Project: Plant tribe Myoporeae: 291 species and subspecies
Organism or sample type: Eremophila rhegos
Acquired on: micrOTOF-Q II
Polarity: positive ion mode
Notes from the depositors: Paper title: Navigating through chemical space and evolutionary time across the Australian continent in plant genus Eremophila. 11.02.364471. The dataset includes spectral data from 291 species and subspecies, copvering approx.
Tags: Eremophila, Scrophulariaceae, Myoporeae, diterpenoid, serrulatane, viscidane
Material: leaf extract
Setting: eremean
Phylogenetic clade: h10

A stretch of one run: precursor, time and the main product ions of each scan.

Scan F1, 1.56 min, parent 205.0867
m/z (Th), I(rel)
91.0544, 0.097
115.0552, 0.113
117.0662, 0.177
118.0652, 0.859
132.0804, 0.296
142.0643, 0.148
143.0720, 0.338
144.0826, 0.433
146.0605, 1.000
147.0609, 0.125
159.0944, 0.132
160.0412, 0.183
170.0608, 0.191
188.0739, 0.101

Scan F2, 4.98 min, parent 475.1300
m/z (Th), I(rel)
147.0418, 0.057
175.0430, 0.102
177.0705, 0.043
207.0659, 1.000
208.0672, 0.130

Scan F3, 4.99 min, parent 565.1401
m/z (Th), I(rel)
325.0736, 0.285
379.0800, 0.519
397.0898, 0.362
409.0919, 0.730
427.0994, 1.000
428.1039, 0.347
445.1115, 0.559
457.1140, 0.414
469.1166, 0.426
481.1068, 0.439
499.1230, 0.439
511.1236, 0.603
529.1300, 0.633
547.1406, 0.463

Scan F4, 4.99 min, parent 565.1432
m/z (Th), I(rel)
379.0799, 0.461
397.0910, 0.502
409.0910, 0.804
427.1018, 1.000
445.1076, 0.391
457.1130, 0.436
469.1108, 0.440
475.1026, 0.234
481.1136, 0.308
499.1270, 0.402
511.1241, 0.634
529.1322, 0.618
547.1497, 0.435
565.1478, 0.252

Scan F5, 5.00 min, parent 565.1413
m/z (Th), I(rel)
379.0804, 0.415
391.0844, 0.252
397.0915, 0.342
409.0893, 0.753
427.0985, 1.000
445.1149, 0.358
451.0994, 0.273
457.1097, 0.278
469.1107, 0.381
493.1124, 0.259
499.1237, 0.259
511.1218, 0.682
529.1343, 0.709
547.1465, 0.488

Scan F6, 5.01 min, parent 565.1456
m/z (Th), I(rel)
379.0931, 0.380
409.0906, 1.000
427.1073, 0.869
428.1057, 0.382
445.1143, 0.364
457.1077, 0.439
469.1167, 0.473
481.1078, 0.469
493.1113, 0.434
499.1194, 0.499
511.1251, 0.892
529.1316, 0.853
530.1371, 0.315
547.1476, 0.675

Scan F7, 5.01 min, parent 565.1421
m/z (Th), I(rel)
379.0833, 0.369
391.0781, 0.329
397.0921, 0.361
409.0922, 0.844
427.1005, 0.924
445.1102, 0.550
457.1036, 0.422
469.1106, 0.453
481.1105, 0.324
493.1111, 0.362
499.1224, 0.431
511.1167, 0.692
529.1317, 1.000
547.1414, 0.643

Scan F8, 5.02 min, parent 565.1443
m/z (Th), I(rel)
379.0848, 0.317
397.0970, 0.337
409.0865, 0.788
427.1030, 1.000
439.1027, 0.225
445.1078, 0.529
457.1117, 0.427
469.1161, 0.292
481.1123, 0.246
493.1137, 0.246
499.1194, 0.376
511.1205, 0.695
529.1331, 0.535
547.1461, 0.385

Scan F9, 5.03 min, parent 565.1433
m/z (Th), I(rel)
379.0770, 0.250
391.0860, 0.235
409.0912, 0.815
410.0937, 0.253
427.1044, 1.000
445.1141, 0.277
457.1097, 0.280
469.1115, 0.378
481.1064, 0.343
499.1251, 0.361
511.1259, 0.684
512.1290, 0.286
529.1302, 0.553
547.1467, 0.357

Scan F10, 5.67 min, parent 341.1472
m/z (Th), I(rel)
83.0486, 0.128
93.0712, 0.240
95.0830, 0.105
111.0431, 1.000
112.0504, 0.084
121.1007, 0.249
123.1166, 0.094
125.0588, 0.182
139.0377, 0.833
139.1121, 0.080
140.0440, 0.145
149.0991, 0.196
157.0503, 0.109
167.1117, 0.383

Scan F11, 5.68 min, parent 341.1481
m/z (Th), I(rel)
67.0540, 0.101
81.0705, 0.119
83.0499, 0.101
95.0483, 0.080
95.0857, 0.137
111.0442, 1.000
112.0460, 0.068
121.1011, 0.327
125.0594, 0.084
139.0387, 0.554
140.0386, 0.070
149.0949, 0.267
157.0499, 0.101
167.1058, 0.263

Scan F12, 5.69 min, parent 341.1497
m/z (Th), I(rel)
65.0391, 0.078
67.0550, 0.104
81.0706, 0.135
83.0485, 0.306
93.0363, 0.115
93.0701, 0.113
95.0484, 0.111
95.0871, 0.081
111.0435, 1.000
121.1000, 0.340
125.0609, 0.220
139.0390, 0.889
149.0964, 0.281
167.1067, 0.400

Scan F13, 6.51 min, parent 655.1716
m/z (Th), I(rel)
85.0284, 0.132
347.0763, 1.000
348.0784, 0.240
349.0770, 0.087
509.1318, 0.050

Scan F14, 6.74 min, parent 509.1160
m/z (Th), I(rel)
85.0285, 0.137
127.0383, 0.100
145.0468, 0.071
177.0506, 0.056
332.1203, 0.059
347.0781, 1.000
348.0757, 0.257

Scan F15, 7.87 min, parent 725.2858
m/z (Th), I(rel)
97.0261, 0.253
167.0331, 0.911
168.0346, 0.089
175.0421, 0.059
207.0644, 0.962
207.1354, 0.168
208.0734, 0.116
225.1436, 0.084
275.0914, 0.151
303.0817, 0.115
321.0964, 1.000
322.1007, 0.150
339.1038, 0.294
340.1006, 0.081

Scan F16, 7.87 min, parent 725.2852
m/z (Th), I(rel)
97.0297, 0.149
147.1055, 0.047
167.0340, 0.673
207.0632, 1.000
207.1351, 0.201
208.0663, 0.149
225.1450, 0.066
275.0890, 0.223
276.0893, 0.050
303.0735, 0.054
321.0978, 0.862
322.1023, 0.231
339.1055, 0.288
340.1216, 0.080

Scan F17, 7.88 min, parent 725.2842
m/z (Th), I(rel)
97.0268, 0.234
167.0340, 0.924
168.0358, 0.121
207.0629, 1.000
207.1378, 0.256
208.0670, 0.124
208.1424, 0.081
275.0844, 0.108
303.0932, 0.207
321.0967, 0.815
322.1084, 0.157
339.1075, 0.427
340.1084, 0.098
491.1998, 0.065

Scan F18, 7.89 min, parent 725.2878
m/z (Th), I(rel)
97.0291, 0.197
155.0633, 0.061
167.0342, 0.671
168.0337, 0.056
207.0657, 1.000
207.1408, 0.193
208.0670, 0.142
275.0932, 0.180
303.0861, 0.089
321.0972, 0.800
322.0958, 0.158
339.1114, 0.301
340.1110, 0.054
369.1202, 0.051

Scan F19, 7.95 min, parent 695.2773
m/z (Th), I(rel)
97.0279, 0.420
167.0340, 0.701
168.0356, 0.060
177.0538, 0.688
189.0868, 0.071
207.0707, 0.106
207.1408, 0.146
208.1387, 0.074
245.0824, 0.124
273.0665, 0.081
291.0848, 1.000
292.0876, 0.181
309.0945, 0.245
310.1097, 0.065

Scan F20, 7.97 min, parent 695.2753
m/z (Th), I(rel)
97.0281, 0.377
149.0212, 0.050
167.0313, 1.000
168.0381, 0.100
177.0537, 0.816
178.0588, 0.060
207.1405, 0.244
245.0822, 0.052
273.0688, 0.096
288.8506, 0.050
291.0866, 0.907
292.0852, 0.169
309.0987, 0.307
310.1005, 0.084

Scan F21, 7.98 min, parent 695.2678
m/z (Th), I(rel)
97.0260, 0.359
167.0332, 0.627
168.0323, 0.043
177.0544, 0.436
189.1378, 0.053
207.1354, 0.207
245.0883, 0.046
273.0710, 0.051
291.0858, 1.000
292.0909, 0.213
309.1038, 0.204
310.1002, 0.058
311.1023, 0.052
339.0988, 0.046

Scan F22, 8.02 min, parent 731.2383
m/z (Th), I(rel)
137.0572, 0.145
207.0640, 0.686
409.0885, 0.153
427.1025, 1.000
428.1090, 0.207
445.1054, 0.258
659.1976, 0.183
677.2192, 0.212
695.2248, 0.287
696.2374, 0.201
713.2438, 0.484
713.3436, 0.160
714.2381, 0.198
731.2471, 0.735

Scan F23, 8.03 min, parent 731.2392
m/z (Th), I(rel)
207.0646, 0.596
427.0991, 0.940
428.0991, 0.297
445.1050, 0.322
647.2050, 0.140
659.2209, 0.174
660.2018, 0.136
677.2040, 0.175
678.2393, 0.152
695.2281, 0.475
696.2338, 0.198
713.2446, 0.610
714.2387, 0.205
731.2493, 1.000

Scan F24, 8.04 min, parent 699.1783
m/z (Th), I(rel)
177.0484, 0.073
207.0679, 0.277
261.2549, 0.059
301.0745, 0.055
331.0782, 1.000
331.2273, 0.055
332.0810, 0.161
333.0911, 0.086
369.1070, 0.061

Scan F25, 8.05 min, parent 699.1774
m/z (Th), I(rel)
207.0658, 0.292
331.0813, 1.000
332.0878, 0.236
493.1460, 0.048

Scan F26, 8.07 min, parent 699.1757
m/z (Th), I(rel)
207.0699, 0.156
331.0807, 1.000
332.0824, 0.207
333.0914, 0.034
484.2932, 0.028
492.5475, 0.031
699.1817, 0.080

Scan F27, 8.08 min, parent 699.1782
m/z (Th), I(rel)
177.0592, 0.049
207.0618, 0.234
207.1251, 0.052
208.0605, 0.059
325.0803, 0.054
331.0836, 1.000
332.0826, 0.205
332.1297, 0.148

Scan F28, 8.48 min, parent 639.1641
m/z (Th), I(rel)
177.0540, 0.174
178.0581, 0.052
301.0688, 1.000
302.0750, 0.152
303.0762, 0.020
463.1372, 0.024

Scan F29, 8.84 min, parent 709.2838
m/z (Th), I(rel)
97.0274, 0.215
97.0573, 0.084
133.1030, 0.070
167.0366, 0.639
191.1468, 0.072
207.0638, 1.000
208.0641, 0.078
209.1495, 0.153
261.0959, 0.063
275.0891, 0.249
321.0948, 0.737
322.1041, 0.151
339.1073, 0.239
340.1221, 0.078

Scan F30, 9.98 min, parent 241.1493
m/z (Th), I(rel)
105.0698, 0.062
143.0896, 0.060
155.0819, 0.194
156.0901, 0.070
167.0836, 0.069
169.1036, 0.114
170.0964, 0.048
181.1040, 0.116
182.1089, 0.242
195.1205, 0.097
197.1320, 1.000
198.1407, 0.144
208.1255, 0.048
223.1461, 0.077
